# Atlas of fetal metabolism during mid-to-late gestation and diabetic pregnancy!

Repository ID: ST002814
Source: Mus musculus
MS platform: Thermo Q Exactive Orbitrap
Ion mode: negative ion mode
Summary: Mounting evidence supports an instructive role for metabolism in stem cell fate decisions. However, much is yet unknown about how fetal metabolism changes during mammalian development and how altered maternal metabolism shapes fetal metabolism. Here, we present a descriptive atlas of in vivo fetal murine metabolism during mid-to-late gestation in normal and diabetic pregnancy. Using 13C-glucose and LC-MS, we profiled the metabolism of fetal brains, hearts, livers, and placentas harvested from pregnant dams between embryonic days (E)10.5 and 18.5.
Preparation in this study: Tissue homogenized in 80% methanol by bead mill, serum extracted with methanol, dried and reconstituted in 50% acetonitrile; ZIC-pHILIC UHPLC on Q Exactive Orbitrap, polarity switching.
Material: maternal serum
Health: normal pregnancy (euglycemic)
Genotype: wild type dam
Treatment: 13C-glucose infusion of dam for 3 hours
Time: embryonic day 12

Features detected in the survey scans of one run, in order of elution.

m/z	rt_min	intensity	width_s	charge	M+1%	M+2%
164.8939	11.45	1.4e4	25	-	-	-
158.8915	11.45	1.1e4	25	-	-	-
158.9330	11.45	1.1e4	53	-	-	-
314.9044	11.45	1.1e4	70	-	-	-
129.0177	11.51	2.2e5	14	-	-	-
252.9231	11.51	3.1e4	83	-	-	-
248.0223	11.51	2.9e4	21	-	-	-
194.9388	11.51	2.8e4	87	-	-	-
175.0864	11.51	1.4e4	39	-	-	-
134.9714	11.57	3.9e4	49	-	-	-
264.9072	11.57	3.0e4	42	-	-	-
236.9202	11.57	2.7e4	49	-	-	-
260.8912	11.57	2.2e4	49	-	-	-
162.9588	11.57	2.1e4	39	-	-	-
274.9053	11.57	1.5e4	53	-	-	-
156.9534	11.57	1.4e4	32	-	-	-
408.8884	11.57	1.2e4	80	-	-	-
354.8768	11.57	1.2e4	42	-	-	-
266.0095	11.57	1.1e4	53	-	-	-
430.8713	11.57	1.0e4	35	-	-	-
158.9424	11.63	1.3e5	60	-	-	-
228.9306	11.63	8.8e4	42	-	-	-
224.9144	11.63	8.2e4	53	-	-	-
196.9275	11.63	5.1e4	56	-	-	-
180.9507	11.63	3.0e4	63	-	-	-
290.0280	11.63	2.8e4	56	-	-	-
240.8885	11.63	2.7e4	49	-	-	-
254.9180	11.63	2.6e4	53	-	-	-
238.9091	11.63	2.4e4	53	-	-	-
294.9028	11.63	2.4e4	46	-	-	-
167.9426	11.63	1.4e4	49	-	-	-
171.9586	11.63	1.3e4	46	-	-	-
220.8983	11.63	1.3e4	53	-	-	-
215.0460	11.63	1.1e4	90	-	-	-
272.9207	11.63	1.0e4	35	-	-	-
188.9378	11.69	1.6e5	49	-	-	-
118.9499	11.69	1.0e5	63	-	-	-
136.9605	11.69	6.3e4	63	-	-	-
206.9485	11.69	6.1e4	53	-	-	-
286.0119	11.69	3.9e4	60	-	-	-
244.9046	11.69	3.4e4	42	-	-	-
312.0099	11.69	2.5e4	49	-	-	-
272.0176	11.69	2.3e4	46	-	-	-
467.9556	11.69	2.2e4	60	-	-	-
307.9938	11.69	1.8e4	46	-	-	-
258.9023	11.69	1.5e4	39	-	-	-
280.8811	11.69	1.4e4	42	-	-	-
392.8616	11.69	1.3e4	69	-	-	-
398.8710	11.69	1.3e4	35	-	-	-
310.8764	11.69	1.3e4	35	-	-	-
234.9312	11.69	1.2e4	49	-	-	-
347.9866	11.69	1.2e4	28	-	-	-
140.9765	11.75	9.6e4	56	-	-	-
204.9118	11.75	8.0e4	53	-	-	-
174.9163	11.75	2.9e4	53	-	-	-
360.8674	11.75	1.8e4	28	-	-	-
400.8591	11.75	1.5e4	35	-	-	-
378.8781	11.75	1.3e4	42	-	-	-
194.9507	11.75	1.3e4	49	-	-	-
156.9508	11.75	1.2e4	49	-	-	-
414.8429	11.75	1.0e4	32	-	-	-
394.0761	11.81	4.9e4	25	1	20	-
320.8941	11.81	3.9e4	35	-	-	-
314.8851	11.81	3.2e4	42	-	-	-
350.0864	11.81	2.1e4	21	-	-	-
202.0496	11.81	2.0e4	25	-	-	-
300.9017	11.81	1.7e4	46	-	-	-
336.8677	11.81	1.6e4	39	-	-	-
358.8779	11.81	1.6e4	46	-	-	-
360.8862	11.81	1.5e4	28	-	-	-
323.1445	11.81	1.2e4	18	-	-	-
182.8959	11.87	9.4e4	21	-	-	-
178.9018	11.87	1.9e4	28	-	-	-
138.9088	11.87	1.8e4	31	-	-	-
94.9544	11.87	1.8e4	87	-	-	-
190.9474	11.87	1.5e4	68	-	-	-
332.8950	11.87	1.0e4	32	-	-	-
357.0254	11.93	3.0e4	38	-	-	-
327.0302	11.93	2.3e4	38	-	-	-
156.9196	11.93	1.3e4	21	-	-	-
365.0148	11.93	1.1e4	31	-	-	-
182.9907	11.98	8.7e4	17	-	-	-
287.0378	11.98	7.8e4	34	-	-	-
114.9324	11.98	2.6e4	51	-	-	-
153.0653	11.98	2.3e4	28	-	-	-
381.2013	11.98	1.8e4	263	-	-	-
246.9905	11.98	1.8e4	17	-	-	-
196.8931	11.98	1.7e4	38	-	-	-
303.0115	11.98	1.7e4	31	-	-	-
230.0745	11.98	1.6e4	14	-	-	-
351.0186	11.98	1.6e4	24	-	-	-
118.9252	11.98	1.5e4	45	-	-	-
196.9021	11.98	1.3e4	92	-	-	-
372.9991	11.98	1.2e4	31	-	-	-
194.9043	12.04	2.9e5	78	-	-	-
183.0281	12.04	9.5e4	59	-	-	-
291.0539	12.04	8.6e4	31	-	-	-
117.9270	12.04	6.3e4	61	-	-	-
223.0866	12.04	4.5e4	31	-	-	-
195.9043	12.04	4.1e4	75	-	-	-
184.9338	12.04	3.2e4	24	-	-	-
185.0261	12.04	3.2e4	66	-	-	-
343.0327	12.04	3.1e4	27	-	-	-
455.1251	12.04	2.8e4	27	-	-	-
145.0520	12.04	2.7e4	14	-	-	-
184.9517	12.04	2.7e4	87	-	-	-
335.0457	12.04	2.2e4	84	-	-	-
601.2290	12.04	2.1e4	17	-	-	-
459.1404	12.04	1.9e4	20	-	-	-
95.0035	12.04	1.8e4	128	-	-	-
359.1055	12.04	1.6e4	14	-	-	-
524.9829	12.04	1.5e4	27	-	-	-
615.0922	12.04	1.5e4	20	-	-	-
192.9100	12.04	1.4e4	71	-	-	-
511.1184	12.04	1.3e4	14	-	-	-
185.1168	12.04	1.3e4	313	-	-	-
316.8880	12.04	1.1e4	113	-	-	-
265.0560	12.09	4.7e5	24	1	7	-
319.0619	12.09	3.5e5	24	1	10	7
237.1232	12.09	3.3e5	385	1	13	-
229.0792	12.09	2.4e5	24	1	8	-
169.0966	12.09	2.1e5	68	1	9	-
353.1766	12.09	1.4e5	17	1	13	-
251.0613	12.09	1.3e5	27	1	8	-
433.1426	12.09	1.2e5	20	1	16	-
241.0848	12.09	1.0e5	24	-	-	-
291.2027	12.09	9.2e4	17	-	-	-
269.0720	12.09	8.8e4	27	-	-	-
243.0739	12.09	8.2e4	20	-	-	-
419.1482	12.09	7.7e4	20	-	-	-
146.0937	12.09	5.3e4	17	-	-	-
281.0297	12.09	5.3e4	24	-	-	-
397.1662	12.09	5.2e4	20	-	-	-
356.1844	12.09	4.7e4	20	-	-	-
329.1581	12.09	4.5e4	17	-	-	-
267.0354	12.09	4.5e4	27	-	-	-
245.0532	12.09	4.4e4	24	-	-	-
481.2707	12.09	4.3e4	17	-	-	-
351.1812	12.09	4.2e4	24	-	-	-
385.0144	12.09	4.0e4	27	-	-	-
115.9190	12.09	3.4e4	20	-	-	-
199.0683	12.09	3.3e4	20	-	-	-
293.1747	12.09	3.2e4	381	-	-	-
574.0680	12.09	3.0e4	24	-	-	-
449.1166	12.09	3.0e4	17	-	-	-
447.0060	12.09	3.0e4	24	-	-	-
413.1388	12.09	2.9e4	17	-	-	-
201.0632	12.09	2.8e4	20	-	-	-
476.1428	12.09	2.7e4	27	-	-	-
435.1217	12.09	2.6e4	20	-	-	-
521.2630	12.09	2.5e4	14	-	-	-
165.0627	12.09	2.4e4	20	-	-	-
349.0296	12.09	2.4e4	24	-	-	-
118.0493	12.09	2.2e4	317	-	-	-
369.1506	12.09	2.2e4	17	-	-	-
475.1334	12.09	2.1e4	24	-	-	-
245.0222	12.09	2.0e4	20	-	-	-
596.0501	12.09	2.0e4	24	-	-	-
417.1530	12.09	1.9e4	17	-	-	-
94.9690	12.09	1.8e4	55	-	-	-
188.0915	12.09	1.7e4	163	-	-	-
425.0237	12.09	1.7e4	17	-	-	-
374.1326	12.09	1.5e4	31	-	-	-
448.9879	12.09	1.5e4	34	-	-	-
285.0147	12.09	1.5e4	14	-	-	-
535.1252	12.09	1.3e4	17	-	-	-
595.0925	12.09	1.3e4	17	-	-	-
587.2341	12.09	1.3e4	14	-	-	-
118.9025	12.09	1.2e4	358	-	-	-
428.9947	12.09	1.2e4	20	-	-	-
377.1605	12.09	1.2e4	14	-	-	-
145.0764	12.15	7.5e4	17	-	-	-
145.0490	12.15	6.6e4	20	-	-	-
345.0581	12.15	6.2e4	24	-	-	-
334.1403	12.15	6.0e4	24	-	-	-
427.0062	12.15	4.8e4	27	-	-	-
278.9194	12.15	3.9e4	117	-	-	-
423.0354	12.15	3.1e4	20	-	-	-
307.0278	12.15	2.3e4	31	-	-	-
591.1216	12.15	2.2e4	14	-	-	-
154.0602	12.15	2.1e4	24	-	-	-
143.0808	12.15	2.0e4	24	-	-	-
457.0174	12.15	1.9e4	24	-	-	-
389.0221	12.15	1.9e4	27	-	-	-
181.0575	12.15	1.8e4	17	-	-	-
145.1015	12.15	1.8e4	20	-	-	-
260.9089	12.15	1.8e4	69	-	-	-
327.0477	12.15	1.7e4	20	-	-	-
367.0399	12.15	1.6e4	20	-	-	-
397.0388	12.15	1.5e4	20	-	-	-
497.1155	12.15	1.3e4	20	-	-	-
553.1009	12.15	1.3e4	14	-	-	-
325.1605	12.15	1.2e4	14	-	-	-
455.0194	12.15	1.1e4	14	-	-	-
344.0617	12.15	1.1e4	20	-	-	-
546.9649	12.15	1.0e4	24	-	-	-
195.0497	12.15	1.0e4	107	-	-	-
182.9955	12.21	3.5e4	58	-	-	-
356.8964	12.21	2.7e4	86	-	-	-
445.0168	12.21	2.1e4	27	-	-	-
301.0640	12.21	1.9e4	27	-	-	-
338.8852	12.21	1.7e4	87	-	-	-
504.9838	12.21	1.6e4	27	-	-	-
145.0851	12.21	1.5e4	13	-	-	-
379.0407	12.21	1.3e4	27	-	-	-
470.0063	12.21	1.1e4	48	-	-	-
263.0794	12.21	1.0e4	24	-	-	-
466.9986	12.26	2.1e4	31	-	-	-
260.9167	12.32	1.2e4	160	-	-	-
488.9801	12.32	1.2e4	31	-	-	-
410.0400	12.32	1.1e4	38	-	-	-
258.9199	12.38	1.2e5	170	-	-	-
276.9306	12.38	1.2e5	159	-	-	-
360.8674	12.38	1.2e4	14	-	-	-
200.9495	12.38	1.2e4	124	-	-	-
278.9274	12.38	1.2e4	152	-	-	-
174.9162	12.38	1.2e4	14	-	-	-
312.0096	12.38	1.1e4	13	-	-	-
336.8678	12.43	1.1e4	17	-	-	-
341.1901	12.49	5.0e4	23	-	-	-
173.1621	12.49	3.3e4	27	-	-	-
511.1360	12.55	1.1e4	13	-	-	-
406.1719	12.55	1.1e4	16	-	-	-
235.0775	12.60	1.7e5	27	1	9	-
271.0802	12.60	1.5e5	23	1	8	-
293.0620	12.60	1.4e5	30	-	-	-
279.0674	12.60	1.0e5	27	1	10	-
182.9354	12.60	1.0e5	92	-	-	-
384.1905	12.60	9.7e4	23	1	18	-
257.0855	12.60	9.4e4	23	-	-	-
373.0641	12.60	7.2e4	23	-	-	-
211.0587	12.60	7.0e4	27	-	-	-
173.0784	12.60	6.3e4	20	-	-	-
445.1910	12.60	6.2e4	16	-	-	-
173.0429	12.60	5.6e4	20	-	-	-
173.1295	12.60	5.3e4	17	-	-	-
156.0762	12.60	5.2e4	23	-	-	-
467.1727	12.60	4.5e4	20	-	-	-
315.0435	12.60	4.4e4	30	-	-	-
173.1106	12.60	4.4e4	23	-	-	-
385.1702	12.60	3.9e4	16	-	-	-
355.0538	12.60	3.9e4	23	-	-	-
455.0125	12.60	3.4e4	27	-	-	-
184.9315	12.60	3.3e4	92	-	-	-
295.0413	12.60	3.2e4	27	-	-	-
251.0930	12.60	3.2e4	23	-	-	-
475.1598	12.60	3.0e4	16	-	-	-
251.0517	12.60	3.0e4	23	-	-	-
377.0355	12.60	3.0e4	23	-	-	-
184.8923	12.60	2.9e4	135	-	-	-
619.3016	12.60	2.5e4	13	-	-	-
407.0468	12.60	2.4e4	23	-	-	-
489.1546	12.60	2.4e4	16	-	-	-
558.3009	12.60	2.4e4	16	-	-	-
329.0699	12.60	1.9e4	20	-	-	-
173.0930	12.60	1.8e4	23	-	-	-
173.0707	12.60	1.6e4	16	-	-	-
580.2832	12.60	1.6e4	16	-	-	-
435.1673	12.60	1.3e4	13	-	-	-
475.0118	12.60	1.2e4	20	-	-	-
433.0305	12.60	1.1e4	13	-	-	-
347.2144	12.66	4.3e5	16	1	16	-
521.3249	12.66	2.1e5	16	1	26	-
391.1783	12.66	1.2e5	20	1	19	-
174.1004	12.66	1.1e5	23	1	8	-
178.0582	12.66	1.1e5	23	-	-	-
543.3069	12.66	7.3e4	16	-	-	-
565.2886	12.66	5.0e4	16	-	-	-
451.0411	12.66	4.3e4	30	1	23	-
362.1463	12.66	4.1e4	27	-	-	-
138.9859	12.66	4.0e4	135	-	-	-
184.9514	12.66	2.6e4	156	-	-	-
407.1519	12.66	2.5e4	16	-	-	-
485.0238	12.66	2.3e4	23	-	-	-
380.9039	12.66	2.2e4	103	-	-	-
273.0597	12.66	1.9e4	23	-	-	-
94.9685	12.66	1.8e4	44	-	-	-
395.0459	12.66	1.7e4	23	-	-	-
372.0679	12.66	1.6e4	20	-	-	-
176.1131	12.66	1.5e4	16	-	-	-
309.0356	12.66	1.4e4	23	-	-	-
629.1234	12.66	1.3e4	13	-	-	-
196.0820	12.66	1.1e4	13	-	-	-
473.0224	12.66	1.1e4	20	-	-	-
331.0177	12.66	1.1e4	20	-	-	-
450.0449	12.66	1.1e4	13	-	-	-
321.0835	12.66	1.0e4	16	-	-	-
301.0493	12.71	7.4e4	30	-	-	-
173.1264	12.71	5.5e4	20	-	-	-
476.9941	12.71	2.3e4	27	-	-	-
182.9410	12.71	2.2e4	106	-	-	-
317.0231	12.71	1.9e4	27	-	-	-
417.0281	12.71	1.6e4	23	-	-	-
354.7173	12.71	1.6e4	17	-	-	-
173.1155	12.71	1.5e4	65	-	-	-
337.0256	12.71	1.3e4	23	-	-	-
341.0415	12.71	1.3e4	23	-	-	-
887.3024	12.77	2.1e5	20	2	93	-
443.1473	12.77	3.9e4	17	2	39	-
591.1986	12.77	3.8e4	20	3	71	-
443.3978	12.77	3.4e4	13	-	-	-
354.5170	12.77	2.4e4	20	-	-	-
302.9269	12.77	1.8e4	110	-	-	-
354.9195	12.77	1.0e4	87	-	-	-
169.0855	12.77	1.0e4	85	-	-	-
183.0294	12.82	8.3e4	23	-	-	-
182.8945	12.82	5.0e4	24	-	-	-
354.3164	12.82	3.4e4	20	-	-	-
898.2926	12.82	2.9e4	17	2	70	-
184.9341	12.82	2.8e4	20	-	-	-
198.9528	12.88	1.8e5	152	-	-	-
164.9823	12.88	3.8e4	86	-	-	-
272.8821	12.88	3.4e4	159	-	-	-
241.9638	12.88	1.5e4	83	-	-	-
221.9347	12.88	1.4e4	135	-	-	-
440.8700	12.88	1.1e4	124	-	-	-
197.9564	12.94	4.8e4	145	-	-	-
317.8724	12.94	4.2e4	17	-	-	-
199.9524	12.94	2.1e4	149	-	-	-
104.9984	12.94	1.7e4	145	-	-	-
196.9745	12.99	4.6e4	14	-	-	-
182.9440	12.99	2.9e4	34	-	-	-
300.9018	12.99	1.9e4	203	-	-	-
379.9073	12.99	1.1e4	82	-	-	-
112.9356	13.05	2.8e5	17	-	-	-
209.1005	13.05	1.5e5	21	1	7	-
249.0933	13.05	3.4e4	21	-	-	-
307.0779	13.05	3.1e4	21	-	-	-
293.0832	13.05	2.5e4	21	-	-	-
315.0646	13.05	2.4e4	17	-	-	-
285.0957	13.05	2.4e4	21	-	-	-
163.9859	13.05	1.9e4	86	-	-	-
192.0740	13.05	1.5e4	21	-	-	-
225.0744	13.05	1.4e4	21	-	-	-
378.8780	13.05	1.4e4	88	-	-	-
329.0593	13.05	1.4e4	21	-	-	-
398.2062	13.05	1.2e4	14	-	-	-
183.1011	13.05	1.0e4	240	-	-	-
219.9385	13.11	2.8e4	146	-	-	-
242.9601	13.11	2.2e4	114	-	-	-
480.8628	13.11	1.1e4	49	-	-	-
220.9348	13.17	1.0e5	142	-	-	-
160.9680	13.17	2.5e4	120	-	-	-
259.9195	13.17	2.3e4	167	-	-	-
277.9301	13.17	2.0e4	163	-	-	-
186.9639	13.17	1.7e4	142	-	-	-
236.9090	13.17	1.3e4	139	-	-	-
402.8855	13.17	1.1e4	63	-	-	-
376.8890	13.17	1.0e4	59	-	-	-
260.9281	13.22	3.2e4	109	-	-	-
182.9977	13.22	2.5e4	21	-	-	-
264.9422	13.22	1.5e4	70	-	-	-
470.0066	13.22	1.1e4	98	-	-	-
94.9914	13.29	1.7e5	75	-	-	-
298.9123	13.29	1.3e5	123	-	-	-
320.8944	13.29	6.8e4	119	1	18	-
257.9236	13.29	3.5e4	170	-	-	-
351.0107	13.29	1.1e4	168	-	-	-
338.8941	13.29	1.1e4	74	-	-	-
436.8553	13.29	1.0e4	74	-	-	-
358.8787	13.34	3.6e4	116	-	-	-
319.8976	13.34	1.9e4	123	-	-	-
94.9690	13.34	1.7e4	69	-	-	-
360.8674	13.34	1.6e4	94	-	-	-
400.8592	13.34	1.4e4	67	-	-	-
410.0401	13.34	1.2e4	88	-	-	-
114.9325	13.34	1.0e4	39	-	-	-
254.9805	13.40	8.6e4	18	-	-	-
280.9018	13.40	2.9e4	119	-	-	-
288.9860	13.40	1.8e4	18	-	-	-
282.9097	13.40	1.3e4	133	-	-	-
238.9855	13.40	1.2e4	18	-	-	-
270.9754	13.40	1.1e4	14	-	-	-
274.9052	13.40	1.0e4	148	-	-	-
259.9311	13.40	1.0e4	59	-	-	-
297.9159	13.46	3.9e4	109	-	-	-
275.9340	13.46	3.2e4	135	-	-	-
360.8865	13.46	2.4e4	196	-	-	-
299.9121	13.46	2.2e4	105	-	-	-
300.9094	13.46	1.2e4	74	-	-	-
496.8347	13.52	1.2e4	158	-	-	-
198.9655	13.52	1.2e4	179	-	-	-
184.9935	13.52	1.0e4	35	-	-	-
398.8710	13.64	2.8e4	130	-	-	-
94.9821	13.64	1.1e4	42	-	-	-
184.9862	13.70	3.0e4	84	-	-	-
380.8602	13.70	1.1e4	102	-	-	-
335.9006	13.76	2.2e4	121	-	-	-
260.8726	13.81	2.9e5	21	-	-	-
398.8225	13.81	1.8e5	18	-	-	-
118.9406	13.81	9.9e4	21	-	-	-
282.8544	13.81	9.6e4	21	-	-	-
183.0275	13.81	8.6e4	21	-	-	-
420.8046	13.81	5.3e4	18	-	-	-
358.8363	13.81	4.1e4	21	-	-	-
378.8417	13.81	3.7e4	21	-	-	-
182.8945	13.81	3.5e4	21	-	-	-
809.2519	13.81	3.3e4	21	2	84	-
198.9074	13.81	3.1e4	21	-	-	-
358.8489	13.81	2.6e4	21	-	-	-
